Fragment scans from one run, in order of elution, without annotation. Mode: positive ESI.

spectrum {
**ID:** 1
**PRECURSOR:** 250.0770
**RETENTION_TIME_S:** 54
"m/z","intensidade"
"190.086","100"
"122.099","63"
"162.094","52"
"204.116","35"
"190.097","33"
"174.074","28"
"130.052","27"
"162.087","26"
"206.078","23"
"134.099","21"
"160.110","19"
"150.121","16"
"158.070","15"
"192.135","14"
"158.119","13"
"204.074","12"
"204.092","12"
"233.135","12"
"121.085","10"
"206.097","10"
"205.120","10"
"205.067","9"
"84.082","9"
"206.161","9"
"56.050","8"
"95.065","8"
"137.064","8"
"94.063","7"
}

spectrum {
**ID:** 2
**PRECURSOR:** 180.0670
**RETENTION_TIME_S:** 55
"m/z","intensidade"
"135.105","100"
"110.036","81"
"133.973","38"
"136.016","35"
"134.099","32"
"115.967","30"
"107.075","23"
"81.013","22"
"136.080","20"
"121.090","19"
"136.022","18"
"136.071","18"
"106.065","17"
"137.078","17"
"89.043","14"
"120.082","14"
"107.070","13"
"164.006","13"
"115.959","13"
"104.052","13"
"135.088","13"
"135.031","12"
"110.026","12"
"81.048","12"
"122.096","11"
"162.094","11"
"120.090","11"
"67.052","10"
}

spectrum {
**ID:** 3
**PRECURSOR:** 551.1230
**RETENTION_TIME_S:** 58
"m/z","intensidade"
"287.067","100"
"152.036","22"
"269.063","22"
"288.073","13"
"158.026","12"
"276.036","8"
"267.092","7"
"276.023","7"
"417.103","5"
"467.107","5"
"288.081","4"
"158.017","4"
"227.103","4"
"274.003","4"
"195.061","3"
"141.002","3"
"423.112","3"
"210.081","3"
"373.988","3"
"422.105","3"
"548.043","3"
"119.027","3"
"416.095","3"
}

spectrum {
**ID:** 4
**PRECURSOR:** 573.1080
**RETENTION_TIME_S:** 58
"m/z","intensidade"
"309.048","100"
"444.074","21"
"309.064","17"
"310.051","17"
"180.003","16"
"180.011","13"
"119.015","10"
"292.011","10"
"174.013","9"
"136.049","8"
"267.982","7"
"498.237","7"
"438.093","7"
"412.000","6"
"402.166","6"
"442.126","6"
"452.200","6"
"512.094","6"
"467.059","6"
"216.030","5"
"217.031","5"
"249.126","5"
"438.074","5"
"157.032","4"
"261.038","4"
"281.119","4"
"351.013","4"
"440.125","4"
}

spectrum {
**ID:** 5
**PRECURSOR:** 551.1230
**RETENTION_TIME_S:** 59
"m/z","intensidade"
"287.068","100"
"152.035","23"
"158.026","23"
"269.057","14"
"288.078","12"
"293.049","12"
"416.094","7"
"151.056","6"
"406.061","6"
"416.936","6"
"166.098","5"
"276.018","5"
"195.073","5"
"288.063","5"
"152.021","5"
"153.033","5"
"417.095","4"
"227.103","4"
"276.029","4"
"140.999","4"
"352.042","4"
"104.107","3"
"305.035","3"
"420.137","3"
"222.115","3"
"260.064","3"
"396.124","3"
}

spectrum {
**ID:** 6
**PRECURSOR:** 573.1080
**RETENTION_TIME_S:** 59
"m/z","intensidade"
"309.047","100"
"166.081","21"
"309.073","14"
"180.007","11"
"438.082","10"
"175.117","10"
"132.101","7"
"469.214","7"
"265.091","6"
"304.025","6"
"311.029","6"
"427.065","6"
"256.082","6"
"265.075","6"
"310.051","5"
"442.135","5"
"223.088","5"
"289.045","5"
"454.129","5"
"174.010","5"
"555.166","5"
"292.020","4"
"347.044","4"
"180.000","4"
"119.012","4"
"129.066","4"
"181.998","4"
"489.086","4"
}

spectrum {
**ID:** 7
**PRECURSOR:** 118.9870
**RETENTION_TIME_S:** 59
"m/z","intensidade"
"77.040","100"
"103.057","93"
"91.054","64"
"102.046","18"
"77.009","7"
"93.054","6"
"93.076","4"
"104.048","3"
}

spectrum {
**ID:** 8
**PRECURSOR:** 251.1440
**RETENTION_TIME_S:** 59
"m/z","intensidade"
"122.097","100"
"84.080","27"
"130.051","27"
"146.105","10"
"84.085","7"
"206.149","6"
"191.082","6"
"206.057","6"
"147.090","5"
"84.045","5"
"123.103","5"
"193.048","5"
"149.029","5"
"147.099","4"
"175.139","4"
"188.108","4"
"56.049","4"
"142.043","3"
"95.052","3"
"191.093","3"
"164.082","3"
"134.096","3"
"173.083","3"
}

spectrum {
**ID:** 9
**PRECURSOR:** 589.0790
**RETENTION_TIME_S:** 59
"m/z","intensidade"
"325.018","100"
"589.084","26"
"460.050","24"
"327.006","18"
"138.043","13"
"440.109","12"
"262.168","12"
"326.023","11"
"136.044","9"
"295.098","8"
"203.108","8"
"86.104","7"
"265.091","7"
"265.082","7"
"295.989","6"
"226.115","6"
"250.049","6"
"266.087","6"
"326.166","6"
"541.092","6"
"119.022","6"
"489.032","6"
"287.070","5"
"416.152","5"
"554.107","5"
"327.030","5"
"400.092","5"
"325.043","5"
}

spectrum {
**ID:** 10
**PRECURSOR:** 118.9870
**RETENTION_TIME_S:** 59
"m/z","intensidade"
"77.040","100"
"103.055","92"
"91.051","22"
"91.057","21"
"102.049","13"
"117.061","4"
"92.048","4"
"78.043","4"
"55.021","3"
}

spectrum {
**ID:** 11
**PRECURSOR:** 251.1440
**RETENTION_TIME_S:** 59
"m/z","intensidade"
"122.098","100"
"84.084","42"
"84.078","26"
"206.153","19"
"149.029","14"
"130.045","11"
"111.062","7"
"147.109","6"
"191.085","6"
"162.119","6"
"204.111","6"
"163.102","6"
"205.101","5"
"85.090","5"
"102.060","5"
"121.026","5"
"123.105","5"
"192.105","5"
"123.100","5"
"84.044","4"
"146.073","4"
"193.052","4"
"136.060","4"
"85.024","4"
"79.059","3"
"85.063","3"
"120.078","3"
}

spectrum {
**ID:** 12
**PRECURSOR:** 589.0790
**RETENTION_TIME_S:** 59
"m/z","intensidade"
"325.018","100"
"327.002","20"
"265.092","16"
"326.014","9"
"364.107","7"
"233.017","6"
"397.136","6"
"461.051","6"
"264.183","6"
"454.073","5"
"267.102","5"
"269.070","5"
"326.030","5"
"158.036","4"
"270.036","4"
"324.991","4"
"385.021","4"
"256.121","4"
"193.126","4"
"244.208","4"
"260.060","4"
"267.116","4"
"375.237","4"
"446.219","4"
"572.240","4"
"218.760","4"
"267.140","4"
"307.992","4"
}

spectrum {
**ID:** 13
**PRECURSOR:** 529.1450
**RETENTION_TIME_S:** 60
"m/z","intensidade"
"265.084","100"
"119.017","93"
"265.098","41"
"136.043","34"
"266.097","25"
"119.025","12"
"303.031","10"
"276.152","9"
"250.089","8"
"283.104","8"
"130.048","8"
"164.019","8"
"248.095","7"
"316.126","7"
"136.034","7"
"375.137","6"
"290.167","6"
"513.052","6"
"345.057","5"
"427.150","5"
"340.979","5"
"241.089","4"
"514.182","4"
"142.051","4"
"202.058","4"
"203.058","4"
"303.041","4"
"120.020","4"
}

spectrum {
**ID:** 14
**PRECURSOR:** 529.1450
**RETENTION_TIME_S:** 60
"m/z","intensidade"
"119.017","100"
"136.051","41"
"136.042","40"
"265.085","36"
"265.098","13"
"202.047","9"
"282.052","9"
"257.004","7"
"335.103","6"
"204.083","6"
"276.080","5"
"297.149","5"
"248.068","5"
"305.166","5"
"147.076","5"
"309.072","5"
"432.223","5"
"210.990","5"
"419.115","5"
"202.059","4"
"266.086","4"
"196.091","4"
"249.077","4"
"429.140","4"
"248.053","4"
"296.085","4"
"84.043","4"
"167.072","4"
}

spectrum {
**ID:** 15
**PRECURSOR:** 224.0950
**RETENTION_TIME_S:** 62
"m/z","intensidade"
"162.093","100"
"134.096","65"
"95.060","30"
"107.051","27"
"106.066","26"
"122.098","22"
"180.104","22"
"91.059","21"
"91.053","21"
"155.075","20"
"77.038","18"
"180.114","16"
"94.032","15"
"154.998","15"
"135.036","13"
"133.096","13"
"127.080","13"
"94.072","13"
"165.055","12"
"125.084","12"
"122.094","12"
"207.107","12"
"198.064","11"
"112.955","10"
"137.963","9"
"102.000","9"
"107.044","9"
"135.057","9"
}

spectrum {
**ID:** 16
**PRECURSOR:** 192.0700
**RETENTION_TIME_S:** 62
"m/z","intensidade"
"131.075","100"
"146.104","43"
"146.096","33"
"122.095","30"
"174.101","30"
"121.090","23"
"130.064","22"
"148.111","18"
"132.074","17"
"145.090","17"
"132.082","16"
"175.101","13"
"79.062","12"
"174.071","12"
"146.087","11"
"150.069","11"
"79.052","10"
"120.080","10"
"174.085","10"
"80.031","8"
"93.076","8"
"175.088","8"
"149.031","8"
"94.034","8"
"147.061","8"
"129.074","7"
"175.063","7"
"121.098","7"
}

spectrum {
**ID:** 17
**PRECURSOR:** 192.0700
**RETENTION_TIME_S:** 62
"m/z","intensidade"
"131.075","100"
"146.098","40"
"174.095","17"
"122.094","15"
"121.090","14"
"146.105","13"
"120.081","13"
"110.981","9"
"147.108","9"
"151.023","8"
"136.064","8"
"175.097","7"
"93.050","6"
"164.112","6"
"130.066","6"
"106.065","6"
"174.084","5"
"130.080","5"
"164.103","5"
"123.106","5"
"132.082","4"
"135.043","4"
"144.081","4"
"79.047","4"
"109.991","4"
"146.051","4"
"108.030","4"
"147.103","4"
}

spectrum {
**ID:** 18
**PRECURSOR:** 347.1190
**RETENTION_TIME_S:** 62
"m/z","intensidade"
"170.047","100"
"216.056","51"
"153.024","39"
"173.114","30"
"301.147","26"
"170.058","24"
"136.065","23"
"124.044","21"
"128.116","16"
"108.081","16"
"171.051","14"
"136.056","14"
"70.067","13"
"105.109","13"
"119.040","13"
"87.104","13"
"101.985","12"
"200.119","12"
"247.031","12"
"124.095","12"
"116.072","12"
"150.055","11"
"154.894","10"
"72.078","10"
"119.091","9"
"276.139","9"
"116.014","9"
"158.104","9"
}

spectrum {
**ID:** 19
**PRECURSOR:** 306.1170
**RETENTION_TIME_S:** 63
"m/z","intensidade"
"132.085","100"
"84.084","80"
"84.047","18"
"133.090","18"
"247.089","16"
"147.066","15"
"84.077","15"
"186.143","14"
"261.172","14"
"274.123","14"
"128.070","14"
"134.080","14"
"186.077","13"
"244.117","13"
"260.099","13"
"86.096","12"
"175.056","12"
"225.093","12"
"125.086","11"
"136.079","10"
"144.109","10"
"168.105","10"
"189.056","10"
"263.142","10"
"288.155","9"
"114.023","9"
"70.070","8"
"81.065","8"
}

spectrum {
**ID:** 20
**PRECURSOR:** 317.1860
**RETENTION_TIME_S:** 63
"m/z","intensidade"
"129.102","100"
"84.083","57"
"130.054","20"
"175.121","18"
"281.163","16"
"152.003","15"
"86.092","15"
"124.083","14"
"158.096","13"
"143.126","12"
"139.006","12"
"176.124","12"
"155.099","11"
"130.047","11"
"163.980","11"
"141.027","10"
"133.030","10"
"139.080","10"
"200.113","10"
"243.095","10"
"215.114","9"
"165.947","9"
"111.095","9"
"155.125","9"
"211.017","9"
"273.097","9"
"199.086","9"
"202.124","8"
}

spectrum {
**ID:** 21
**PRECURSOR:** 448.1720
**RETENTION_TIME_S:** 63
"m/z","intensidade"
"389.144","100"
"390.158","29"
"389.165","19"
"86.097","13"
"252.099","11"
"152.093","11"
"317.125","10"
"86.103","10"
"317.114","9"
"126.063","9"
"132.103","9"
"405.172","8"
"132.112","7"
"431.164","7"
"299.093","7"
"271.130","6"
"223.083","6"
"332.110","6"
"388.054","6"
"317.027","5"
"206.118","5"
"139.055","5"
"345.167","5"
"326.042","5"
"186.077","4"
"226.057","4"
"230.119","4"
"299.108","4"
}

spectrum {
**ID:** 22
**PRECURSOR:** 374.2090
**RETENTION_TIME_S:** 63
"m/z","intensidade"
"129.102","100"
"84.087","47"
"84.081","32"
"201.126","26"
"147.114","26"
"132.105","23"
"282.151","23"
"209.100","21"
"112.042","19"
"130.055","19"
"125.048","17"
"156.115","17"
"165.985","16"
"260.206","16"
"215.139","15"
"171.077","14"
"178.123","14"
"223.981","14"
"86.099","13"
"95.066","13"
"156.064","13"
"166.083","13"
"130.091","13"
"175.117","13"
"201.139","13"
"270.170","13"
"197.165","12"
"293.976","11"
}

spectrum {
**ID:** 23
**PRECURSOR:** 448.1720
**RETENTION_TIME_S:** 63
"m/z","intensidade"
"389.153","100"
"126.054","25"
"390.155","22"
"251.096","13"
"126.059","13"
"86.095","12"
"272.109","11"
"132.104","8"
"276.031","8"
"147.068","7"
"252.083","6"
"215.105","6"
"249.071","6"
"278.095","6"
"271.111","6"
"431.179","6"
"175.111","6"
"84.049","5"
"146.069","5"
"385.045","5"
"230.141","5"
"229.122","5"
"253.097","4"
"124.038","4"
"61.038","4"
"215.090","4"
"227.874","4"
"363.166","4"
}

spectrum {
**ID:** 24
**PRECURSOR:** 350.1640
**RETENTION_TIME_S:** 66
"m/z","intensidade"
"113.060","100"
"141.052","43"
"130.085","34"
"188.056","32"
"168.064","30"
"141.062","27"
"86.095","24"
"177.060","18"
"159.067","16"
"120.084","15"
"123.118","14"
"267.152","13"
"131.072","12"
"308.172","12"
"99.057","12"
"286.122","12"
"174.056","11"
"260.091","11"
"130.054","10"
"166.046","10"
"130.094","10"
"321.038","10"
"97.069","10"
"307.156","10"
"61.044","9"
"161.074","9"
"160.071","9"
"266.038","9"
}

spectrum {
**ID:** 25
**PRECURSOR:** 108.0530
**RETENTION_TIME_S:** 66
"m/z","intensidade"
"93.058","100"
"92.049","43"
"106.064","27"
"106.070","22"
"65.041","20"
"65.036","19"
"79.058","13"
"92.055","11"
"78.045","10"
"91.056","7"
"77.042","6"
"94.063","6"
"94.070","6"
"80.048","4"
"78.038","3"
"79.046","3"
}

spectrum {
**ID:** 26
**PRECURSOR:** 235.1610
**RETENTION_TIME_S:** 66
"m/z","intensidade"
"114.104","100"
"97.078","95"
"72.083","26"
"115.110","9"
"122.096","8"
"72.078","6"
"191.121","5"
"148.016","4"
"161.083","4"
"70.066","4"
"158.096","3"
"190.101","3"
}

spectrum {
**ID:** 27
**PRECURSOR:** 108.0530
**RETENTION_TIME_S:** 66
"m/z","intensidade"
"93.057","100"
"92.049","71"
"106.066","56"
"93.064","43"
"65.039","22"
"92.056","20"
"77.040","15"
"79.053","9"
"66.049","7"
"67.042","7"
"81.069","7"
"66.044","7"
"94.064","6"
"77.048","5"
"68.056","4"
"67.058","4"
"79.060","3"
}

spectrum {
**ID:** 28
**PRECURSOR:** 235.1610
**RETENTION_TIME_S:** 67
"m/z","intensidade"
"114.102","100"
"97.076","64"
"72.082","52"
"122.101","8"
"188.095","7"
"148.021","5"
"135.040","4"
"189.065","4"
"115.104","4"
"168.008","4"
"194.030","3"
"166.081","3"
"79.055","3"
}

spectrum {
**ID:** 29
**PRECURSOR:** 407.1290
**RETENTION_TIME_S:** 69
"m/z","intensidade"
"260.105","100"
"84.083","17"
"227.146","11"
"200.113","9"
"236.082","9"
"246.116","9"
"317.060","9"
"249.120","8"
"343.039","8"
"142.090","7"
"288.139","7"
"192.100","6"
"263.135","6"
"280.130","6"
"269.167","6"
"112.086","6"
"135.079","6"
"174.055","6"
"130.047","6"
"217.104","6"
"242.150","6"
"145.049","5"
"144.108","5"
"177.017","5"
"116.064","5"
"209.092","5"
"365.109","5"
"150.054","5"
}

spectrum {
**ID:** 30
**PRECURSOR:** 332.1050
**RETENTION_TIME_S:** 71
"m/z","intensidade"
"152.072","100"
"126.056","61"
"84.047","33"
"124.083","23"
"116.073","16"
"100.112","16"
"169.038","14"
"138.056","13"
"65.940","12"
"173.131","12"
"124.077","12"
"127.037","11"
"149.098","11"
"254.146","11"
"144.032","10"
"158.974","10"
"83.053","10"
"183.886","10"
"115.087","9"
"170.123","9"
"216.056","8"
"229.011","8"
"250.960","8"
"259.146","8"
"172.058","8"
"214.136","8"
"238.090","8"
"70.983","7"
}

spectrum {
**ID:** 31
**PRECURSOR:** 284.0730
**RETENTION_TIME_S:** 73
"m/z","intensidade"
"152.056","100"
"135.032","27"
"152.069","15"
"109.069","10"
"180.102","10"
"153.068","9"
"238.088","7"
"122.102","7"
"135.024","7"
"136.029","6"
"225.127","6"
"95.098","5"
"147.085","5"
"252.056","5"
"153.058","5"
"112.028","5"
"98.064","5"
"164.139","4"
"226.084","4"
"110.039","4"
"155.054","4"
"127.079","4"
"94.070","3"
"120.042","3"
"152.111","3"
"159.072","3"
}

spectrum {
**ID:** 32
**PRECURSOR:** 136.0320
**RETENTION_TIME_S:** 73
"m/z","intensidade"
"119.036","100"
"92.028","17"
"91.057","9"
"92.023","7"
"94.038","6"
}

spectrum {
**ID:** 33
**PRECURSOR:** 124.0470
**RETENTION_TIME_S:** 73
"m/z","intensidade"
"79.054","100"
"77.037","93"
"80.050","74"
"109.052","69"
"77.043","64"
"81.057","56"
"96.084","40"
"83.060","38"
"81.065","37"
"122.101","37"
"106.064","36"
"83.066","32"
"122.062","30"
"108.042","23"
"80.058","20"
"109.045","19"
"67.018","19"
"79.062","15"
"61.005","14"
"78.030","12"
"94.064","12"
"81.033","11"
"82.046","11"
"58.068","10"
"78.036","10"
"79.022","10"
"107.058","10"
"82.066","9"
}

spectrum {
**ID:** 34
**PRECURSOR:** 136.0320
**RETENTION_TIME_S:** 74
"m/z","intensidade"
"119.035","100"
"119.042","35"
"92.025","14"
"94.041","12"
"92.030","9"
"120.039","5"
"99.130","3"
}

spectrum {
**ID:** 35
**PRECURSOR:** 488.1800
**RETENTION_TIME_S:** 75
"m/z","intensidade"
"251.093","100"
"343.091","29"
"488.181","15"
"251.080","14"
"252.098","11"
"263.061","9"
"189.039","8"
"244.173","7"
"273.014","7"
"180.074","7"
"201.127","7"
"231.109","6"
"324.180","6"
"329.129","6"
"373.205","6"
"221.065","6"
"266.168","5"
"405.051","5"
"188.084","4"
"298.078","4"
"264.088","4"
"347.209","4"
"100.112","4"
"253.086","4"
"263.004","4"
"290.159","4"
"227.107","4"
"328.109","4"
}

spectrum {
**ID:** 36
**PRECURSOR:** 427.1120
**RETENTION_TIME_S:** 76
"m/z","intensidade"
"208.059","100"
"119.017","50"
"248.058","31"
"238.073","31"
"343.094","30"
"130.049","19"
"256.094","14"
"194.085","12"
"209.063","9"
"202.051","9"
"343.111","9"
"265.075","9"
"209.077","8"
"228.094","8"
"142.053","7"
"136.043","7"
"97.034","6"
"194.077","6"
"256.081","6"
"327.098","5"
"176.074","5"
"355.096","5"
"275.066","5"
"140.037","5"
"311.112","4"
"192.064","4"
"130.057","4"
"221.066","4"
}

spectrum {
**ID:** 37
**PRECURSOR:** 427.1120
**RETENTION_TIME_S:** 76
"m/z","intensidade"
"208.062","100"
"119.016","43"
"343.097","23"
"248.060","22"
"238.069","19"
"130.050","18"
"238.080","15"
"355.099","13"
"202.056","10"
"192.067","10"
"164.074","10"
"209.075","9"
"97.027","9"
"176.076","7"
"119.024","6"
"134.067","6"
"265.082","6"
"136.054","5"
"180.066","5"
"110.062","5"
"120.020","5"
"391.126","5"
"391.109","5"
"148.077","5"
"148.064","5"
"220.061","4"
"226.086","4"
"204.077","4"
}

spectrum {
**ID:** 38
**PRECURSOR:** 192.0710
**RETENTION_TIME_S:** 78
"m/z","intensidade"
"131.072","100"
"146.100","55"
"174.097","37"
"146.092","26"
"132.076","17"
"130.064","14"
"121.091","14"
"122.092","13"
"106.064","8"
"93.074","8"
"122.102","7"
"120.084","7"
"91.052","6"
"163.097","6"
"129.074","6"
"119.080","6"
"79.060","5"
"175.091","5"
"79.050","5"
"144.083","4"
"105.078","4"
"132.087","4"
"147.081","4"
"147.998","4"
"147.101","4"
"104.069","3"
"130.073","3"
"148.111","3"
}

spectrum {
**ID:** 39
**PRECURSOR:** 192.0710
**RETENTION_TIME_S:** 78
"m/z","intensidade"
"131.073","100"
"146.096","54"
"174.088","33"
"121.085","18"
"122.095","18"
"174.098","18"
"106.066","17"
"174.108","15"
"122.106","15"
"132.081","14"
"148.115","9"
"120.090","8"
"91.052","8"
"130.070","7"
"119.091","7"
"105.070","6"
"120.083","6"
"145.090","6"
"147.100","6"
"175.095","6"
"79.057","6"
"174.114","6"
"146.052","5"
"148.125","5"
"95.087","5"
"106.075","4"
"79.922","4"
"121.031","3"
}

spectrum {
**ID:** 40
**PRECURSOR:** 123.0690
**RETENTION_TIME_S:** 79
"m/z","intensidade"
"77.039","100"
"107.068","64"
"108.079","51"
"80.062","40"
"106.065","25"
"80.056","24"
"79.056","19"
"108.060","13"
"80.048","13"
"106.070","12"
"96.084","12"
"79.060","11"
"78.053","11"
"81.054","10"
"121.086","10"
"94.062","9"
"96.046","9"
"78.044","9"
"107.076","9"
"121.079","8"
"78.037","8"
"123.068","8"
"78.910","6"
"79.043","5"
"66.046","5"
"81.032","4"
"89.044","4"
"95.073","4"
}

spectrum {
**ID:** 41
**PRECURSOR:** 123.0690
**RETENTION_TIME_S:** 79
"m/z","intensidade"
"107.068","100"
"77.040","63"
"78.041","50"
"80.060","47"
"106.066","46"
"79.056","44"
"121.088","28"
"108.070","27"
"108.065","24"
"121.082","22"
"108.079","18"
"109.054","18"
"107.050","18"
"67.059","14"
"94.071","12"
"81.072","11"
"53.035","11"
"82.080","11"
"81.059","10"
"82.072","10"
"104.059","9"
"109.077","8"
"51.020","7"
"81.036","7"
"91.059","7"
"108.040","7"
"106.079","6"
"66.046","6"
}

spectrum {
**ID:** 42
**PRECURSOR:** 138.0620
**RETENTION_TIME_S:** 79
"m/z","intensidade"
"94.065","100"
"95.079","37"
"77.042","24"
"96.081","23"
"120.079","22"
"93.072","21"
"91.052","19"
"95.071","18"
"79.054","17"
"77.037","17"
"65.042","15"
"71.995","15"
"123.065","15"
"104.050","14"
"109.086","13"
"108.078","12"
"80.055","12"
"110.029","11"
"121.089","8"
"80.047","8"
"91.061","8"
"78.955","7"
"107.062","7"
"121.075","7"
"79.049","6"
"93.031","6"
"136.076","6"
"67.049","6"
}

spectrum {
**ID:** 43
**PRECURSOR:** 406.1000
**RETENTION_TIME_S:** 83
"m/z","intensidade"
"133.042","100"
"174.060","15"
"242.086","11"
"100.112","10"
"202.129","9"
"60.059","7"
"84.047","7"
"196.947","7"
"157.056","7"
"278.903","7"
"244.124","6"
"98.060","6"
"221.088","6"
"224.054","5"
"226.146","5"
"215.048","5"
"130.047","5"
"203.912","5"
"149.059","5"
"162.029","5"
"241.059","5"
"402.190","5"
"140.025","4"
"204.013","4"
"261.132","4"
"346.145","4"
"114.103","4"
"168.049","4"
}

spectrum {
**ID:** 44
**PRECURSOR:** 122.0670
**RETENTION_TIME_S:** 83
"m/z","intensidade"
"106.066","100"
"79.055","97"
"107.073","71"
"77.039","52"
"120.081","28"
"120.089","8"
"94.067","6"
"81.071","5"
"80.061","4"
"80.049","3"
}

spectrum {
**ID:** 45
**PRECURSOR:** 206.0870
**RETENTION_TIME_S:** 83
"m/z","intensidade"
"122.097","100"
"145.091","24"
"146.100","20"
"121.087","12"
"160.114","12"
"145.083","11"
"121.096","10"
"148.114","10"
"123.107","10"
"146.093","9"
"95.000","9"
"120.082","8"
"135.105","7"
"95.064","6"
"117.061","6"
"162.092","6"
"144.079","6"
"188.108","6"
"93.072","6"
"145.075","5"
"148.104","5"
"149.072","5"
"83.007","5"
"116.057","5"
"123.026","4"
"128.053","4"
"172.046","4"
"148.122","4"
}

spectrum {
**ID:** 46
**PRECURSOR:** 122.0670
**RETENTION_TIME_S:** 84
"m/z","intensidade"
"106.065","100"
"79.055","74"
"107.073","66"
"77.039","62"
"120.080","28"
"81.071","10"
"92.046","3"
"78.045","3"
}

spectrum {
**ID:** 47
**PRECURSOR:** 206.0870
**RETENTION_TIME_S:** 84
"m/z","intensidade"
"122.099","100"
"145.090","13"
"120.080","11"
"146.098","10"
"121.088","8"
"121.094","8"
"160.112","7"
"123.097","5"
"123.107","5"
"134.094","5"
"144.089","4"
"177.069","4"
"79.056","4"
"107.076","3"
"162.055","3"
"108.086","3"
}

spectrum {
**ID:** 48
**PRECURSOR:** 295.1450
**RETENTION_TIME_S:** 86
"m/z","intensidade"
"121.065","100"
"116.070","88"
"70.067","42"
"158.097","41"
"103.053","31"
"116.077","28"
"112.086","27"
"175.124","24"
"103.060","22"
"103.048","21"
"130.102","21"
"175.115","17"
"158.087","16"
"222.077","15"
"212.103","15"
"232.146","14"
"97.029","13"
"231.140","12"
"87.036","12"
"170.126","10"
"182.083","9"
"224.097","9"
"141.072","9"
"88.040","9"
"159.126","9"
"110.065","8"
"136.075","8"
"149.057","8"
}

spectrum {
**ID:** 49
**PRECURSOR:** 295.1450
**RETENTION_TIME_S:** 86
"m/z","intensidade"
"116.071","100"
"70.065","74"
"158.091","48"
"130.098","45"
"121.065","45"
"103.061","40"
"175.118","32"
"112.086","24"
"112.095","22"
"103.050","20"
"159.107","18"
"79.055","14"
"259.142","14"
"231.106","14"
"175.128","14"
"140.092","13"
"60.055","12"
"144.099","11"
"213.131","10"
"215.118","9"
"84.083","9"
"190.031","8"
"120.078","8"
"165.108","8"
"121.073","8"
"114.057","8"
"249.124","7"
"252.125","7"
}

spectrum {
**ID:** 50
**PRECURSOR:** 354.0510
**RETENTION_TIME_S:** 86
"m/z","intensidade"
"130.051","100"
"177.032","44"
"127.057","40"
"122.006","23"
"120.089","17"
"250.126","16"
"181.068","15"
"289.098","15"
"122.015","14"
"84.047","14"
"74.005","13"
"139.106","12"
"129.107","12"
"131.056","12"
"196.063","12"
"208.007","11"
"288.094","11"
"223.032","10"
"283.143","10"
"213.037","9"
"223.019","9"
"232.041","9"
"265.094","9"
"113.016","9"
"98.060","8"
"55.024","8"
"147.024","8"
"116.072","7"
}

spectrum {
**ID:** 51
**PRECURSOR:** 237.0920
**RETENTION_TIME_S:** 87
"m/z","intensidade"
"122.097","100"
"192.105","87"
"135.103","64"
"134.100","41"
"191.111","33"
"162.097","31"
"136.110","25"
"192.125","25"
"120.083","22"
"135.116","22"
"108.079","18"
"135.078","17"
"118.064","17"
"102.978","13"
"191.126","13"
"174.090","11"
"194.087","11"
"202.107","10"
"133.076","9"
"104.048","9"
"112.090","9"
"98.026","9"
"158.048","8"
"146.099","8"
"121.081","7"
"148.109","7"
"163.092","7"
"173.074","7"
}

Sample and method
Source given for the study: cover crops
Preparation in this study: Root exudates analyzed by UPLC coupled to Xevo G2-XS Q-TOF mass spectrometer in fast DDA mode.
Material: root exudate
Title: CoverCrop RootExudates LCMS/MS DDA
Repository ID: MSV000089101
